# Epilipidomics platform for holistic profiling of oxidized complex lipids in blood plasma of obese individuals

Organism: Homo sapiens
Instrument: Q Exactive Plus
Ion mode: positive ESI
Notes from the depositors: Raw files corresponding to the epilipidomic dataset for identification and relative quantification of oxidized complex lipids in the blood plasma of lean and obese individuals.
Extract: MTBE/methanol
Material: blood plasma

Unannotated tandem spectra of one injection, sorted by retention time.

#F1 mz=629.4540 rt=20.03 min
peak 50.9924 / 35, peak 115.8900 / 35, peak 151.0644 / 37, peak 373.2821 / 100, peak 525.7055 / 40

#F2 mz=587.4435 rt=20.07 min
peak 50.6427 / 5, peak 50.6705 / 6, peak 65.9113 / 5, peak 71.3791 / 100, peak 78.1996 / 5, peak 92.8136 / 6, peak 97.7039 / 16, peak 118.3911 / 7, peak 119.6592 / 6, peak 574.0206 / 6

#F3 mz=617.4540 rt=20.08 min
peak 71.9846 / 66, peak 95.0863 / 100, peak 101.0809 / 70, peak 149.8833 / 63, peak 225.1086 / 68, peak 269.8410 / 89, peak 282.0708 / 69, peak 290.7505 / 77, peak 336.3436 / 66, peak 551.7665 / 89

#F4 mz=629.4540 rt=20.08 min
peak 57.0709 / 87, peak 81.9724 / 69, peak 97.8783 / 90, peak 182.0935 / 70, peak 211.8077 / 81, peak 373.2836 / 86, peak 592.2137 / 100

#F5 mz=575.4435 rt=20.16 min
peak 66.0979 / 80, peak 70.9872 / 83, peak 103.0715 / 100, peak 454.3501 / 85, peak 558.6982 / 94

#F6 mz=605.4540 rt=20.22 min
peak 57.0709 / 65, peak 60.0272 / 27, peak 69.0706 / 100, peak 81.0706 / 34, peak 83.0860 / 62, peak 85.1020 / 39, peak 95.0860 / 62, peak 97.9678 / 30, peak 109.1014 / 62, peak 111.1173 / 32, peak 136.8431 / 27, peak 343.0156 / 28, peak 381.6728 / 32

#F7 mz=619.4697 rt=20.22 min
peak 106.0254 / 73, peak 303.0558 / 76, peak 335.6823 / 86, peak 421.6735 / 80, peak 458.3080 / 91, peak 570.3971 / 75, peak 609.2468 / 100

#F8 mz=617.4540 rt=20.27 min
peak 69.0705 / 100, peak 73.0290 / 65, peak 95.0860 / 63, peak 129.0296 / 52, peak 317.2775 / 54

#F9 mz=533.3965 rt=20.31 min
peak 55.0187 / 73, peak 57.0708 / 64, peak 66.9797 / 34, peak 73.0291 / 36, peak 89.0604 / 40, peak 143.0158 / 73, peak 152.0395 / 38, peak 227.0266 / 35, peak 263.1635 / 100, peak 326.9164 / 38, peak 363.9141 / 44

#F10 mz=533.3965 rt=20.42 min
peak 54.9476 / 32, peak 55.0189 / 41, peak 57.0708 / 57, peak 81.9662 / 29, peak 87.8864 / 28, peak 89.0603 / 40, peak 107.0486 / 34, peak 143.0159 / 61, peak 263.1639 / 100, peak 433.1568 / 45, peak 494.0671 / 32

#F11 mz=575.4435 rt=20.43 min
peak 81.0706 / 91, peak 103.0882 / 100, peak 171.0443 / 78, peak 211.0693 / 98, peak 445.4365 / 80, peak 563.6049 / 98

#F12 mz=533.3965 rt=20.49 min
peak 55.0185 / 100, peak 57.0707 / 77, peak 263.1644 / 89, peak 363.2996 / 56

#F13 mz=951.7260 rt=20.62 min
peak 67.0550 / 75, peak 77.0441 / 56, peak 78.0509 / 56, peak 81.0699 / 60, peak 86.0971 / 99, peak 95.0863 / 100, peak 133.0299 / 49, peak 517.0042 / 58, peak 522.0001 / 57, peak 913.2050 / 67, peak 941.3895 / 63

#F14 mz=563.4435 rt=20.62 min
peak 57.0708 / 73, peak 68.0817 / 60, peak 71.0863 / 78, peak 81.0705 / 95, peak 85.1017 / 61, peak 95.0859 / 100, peak 161.8752 / 54, peak 195.0988 / 93, peak 368.7815 / 59, peak 386.4645 / 58, peak 391.4180 / 57, peak 556.7386 / 62

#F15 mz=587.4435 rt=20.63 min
peak 60.0351 / 5, peak 69.2677 / 5, peak 71.3787 / 100, peak 82.2101 / 5, peak 86.6936 / 6, peak 89.0603 / 6, peak 97.7039 / 20, peak 97.7097 / 7, peak 274.6248 / 5, peak 571.8989 / 5

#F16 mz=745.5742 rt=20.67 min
peak 60.0816 / 5, peak 86.0970 / 28, peak 124.9999 / 17, peak 184.0732 / 100, peak 185.0766 / 7

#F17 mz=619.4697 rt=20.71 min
peak 71.0860 / 73, peak 86.1075 / 83, peak 123.8537 / 70, peak 201.2402 / 77, peak 361.2874 / 72, peak 396.8644 / 100, peak 399.9410 / 74, peak 430.9237 / 81

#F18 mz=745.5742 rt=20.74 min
peak 60.0817 / 6, peak 86.0970 / 29, peak 124.9999 / 19, peak 184.0732 / 100, peak 185.0767 / 7, peak 227.7698 / 3

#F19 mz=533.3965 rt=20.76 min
peak 55.0187 / 49, peak 57.0708 / 72, peak 96.9700 / 44, peak 143.0153 / 46, peak 212.1881 / 54, peak 212.2111 / 43, peak 263.1625 / 100, peak 475.0511 / 53

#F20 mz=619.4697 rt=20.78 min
peak 52.8830 / 6, peak 64.6101 / 6, peak 71.3340 / 100, peak 83.3313 / 7, peak 95.0860 / 6, peak 97.7039 / 20, peak 257.9698 / 6, peak 258.5450 / 5, peak 514.8581 / 6

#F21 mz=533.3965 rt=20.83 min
peak 55.0188 / 33, peak 57.0708 / 37, peak 126.9715 / 33, peak 143.0163 / 47, peak 214.7760 / 35, peak 263.1639 / 100, peak 311.8126 / 32, peak 511.5754 / 34

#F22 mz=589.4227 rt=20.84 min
peak 67.9560 / 77, peak 95.0862 / 100, peak 182.0837 / 71, peak 290.2221 / 74, peak 293.2211 / 81

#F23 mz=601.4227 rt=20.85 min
peak 57.0708 / 100, peak 75.1077 / 72, peak 89.0602 / 80, peak 94.9225 / 67, peak 132.8389 / 75, peak 221.9247 / 62, peak 376.0061 / 84, peak 508.4076 / 65, peak 556.5457 / 69

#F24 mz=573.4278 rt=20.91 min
peak 164.9206 / 100, peak 209.9631 / 82, peak 323.7025 / 82, peak 403.4743 / 84

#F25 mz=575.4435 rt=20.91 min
peak 57.0709 / 55, peak 63.9837 / 29, peak 67.0549 / 37, peak 69.0706 / 66, peak 81.0706 / 100, peak 83.0862 / 74, peak 85.1017 / 32, peak 95.0859 / 84, peak 97.1012 / 34, peak 109.1014 / 61, peak 128.9526 / 30, peak 337.0213 / 40

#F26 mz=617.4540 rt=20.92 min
peak 55.0551 / 53, peak 57.0707 / 37, peak 67.0549 / 67, peak 69.0707 / 100, peak 81.0705 / 72, peak 83.0862 / 86, peak 95.0860 / 95, peak 96.0891 / 31, peak 97.1017 / 55, peak 107.0859 / 41, peak 109.1010 / 37, peak 122.8972 / 29, peak 288.1278 / 33, peak 387.4538 / 34, peak 416.8165 / 31, peak 606.0118 / 36

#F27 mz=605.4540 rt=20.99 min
peak 55.8928 / 58, peak 57.0707 / 100, peak 67.0581 / 56, peak 69.0705 / 66, peak 84.0762 / 48, peak 116.8530 / 51

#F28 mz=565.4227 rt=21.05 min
peak 51.0604 / 21, peak 109.1018 / 22, peak 195.0990 / 100, peak 196.1022 / 72, peak 197.1038 / 28

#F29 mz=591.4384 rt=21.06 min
peak 53.9115 / 88, peak 66.0548 / 79, peak 71.0862 / 100, peak 96.0134 / 78, peak 97.9559 / 79, peak 221.2427 / 84, peak 347.3586 / 82

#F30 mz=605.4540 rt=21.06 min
peak 57.0707 / 67, peak 89.0600 / 31, peak 110.1466 / 21, peak 149.0959 / 33, peak 265.1805 / 49, peak 491.4202 / 30, peak 494.0629 / 26, peak 517.4625 / 100

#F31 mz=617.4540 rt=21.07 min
peak 57.0706 / 44, peak 67.0550 / 45, peak 69.0706 / 100, peak 83.0861 / 59, peak 141.0160 / 42, peak 345.9333 / 43, peak 375.0300 / 44, peak 449.2178 / 49

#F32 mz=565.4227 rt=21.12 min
peak 83.0814 / 49, peak 133.8865 / 58, peak 170.9507 / 59, peak 184.1904 / 62, peak 195.0990 / 100, peak 196.1030 / 75, peak 324.3116 / 54, peak 351.0300 / 61, peak 502.8209 / 69

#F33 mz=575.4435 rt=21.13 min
peak 57.0708 / 40, peak 67.0551 / 60, peak 69.0706 / 43, peak 71.0863 / 40, peak 81.0705 / 100, peak 83.0865 / 30, peak 85.1017 / 33, peak 95.0860 / 53, peak 120.0199 / 26

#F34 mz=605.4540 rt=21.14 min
peak 57.0708 / 74, peak 66.0927 / 33, peak 107.9454 / 31, peak 219.1744 / 40, peak 271.2432 / 27, peak 280.6965 / 28, peak 353.2830 / 29, peak 445.2581 / 32, peak 499.1166 / 29, peak 517.4591 / 100

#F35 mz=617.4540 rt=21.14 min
peak 51.0632 / 74, peak 81.0703 / 100, peak 94.0002 / 74, peak 123.1169 / 85, peak 123.9971 / 70, peak 156.1499 / 68, peak 244.1829 / 78, peak 585.1892 / 73, peak 612.1923 / 83

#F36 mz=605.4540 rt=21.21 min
peak 57.0707 / 100, peak 91.9973 / 45, peak 95.0858 / 62, peak 109.1009 / 56, peak 151.0847 / 49, peak 151.1579 / 43, peak 449.2162 / 46, peak 449.9122 / 52, peak 563.5877 / 46

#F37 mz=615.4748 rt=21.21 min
peak 57.0707 / 100, peak 71.0864 / 64, peak 81.0704 / 51, peak 85.1016 / 87, peak 89.0601 / 63, peak 95.0857 / 94, peak 109.1016 / 40, peak 117.0909 / 43, peak 344.3585 / 36, peak 573.6070 / 39

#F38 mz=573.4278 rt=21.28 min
peak 151.0487 / 80, peak 159.8443 / 74, peak 344.6911 / 83, peak 494.4277 / 100

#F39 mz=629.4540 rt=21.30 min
peak 54.0087 / 69, peak 57.9709 / 68, peak 133.9174 / 79, peak 168.9764 / 75, peak 183.8550 / 76, peak 439.5016 / 100, peak 505.5070 / 79, peak 554.1585 / 80, peak 625.0382 / 84

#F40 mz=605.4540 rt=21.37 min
peak 55.0553 / 49, peak 57.0342 / 39, peak 57.0708 / 92, peak 57.9123 / 28, peak 67.0551 / 70, peak 69.0707 / 95, peak 71.0864 / 78, peak 81.0706 / 87, peak 83.0863 / 37, peak 95.0860 / 100, peak 97.1015 / 44, peak 109.1015 / 39, peak 144.8986 / 25, peak 172.9776 / 27, peak 247.2479 / 26, peak 299.2570 / 78, peak 346.3333 / 69, peak 459.6755 / 30
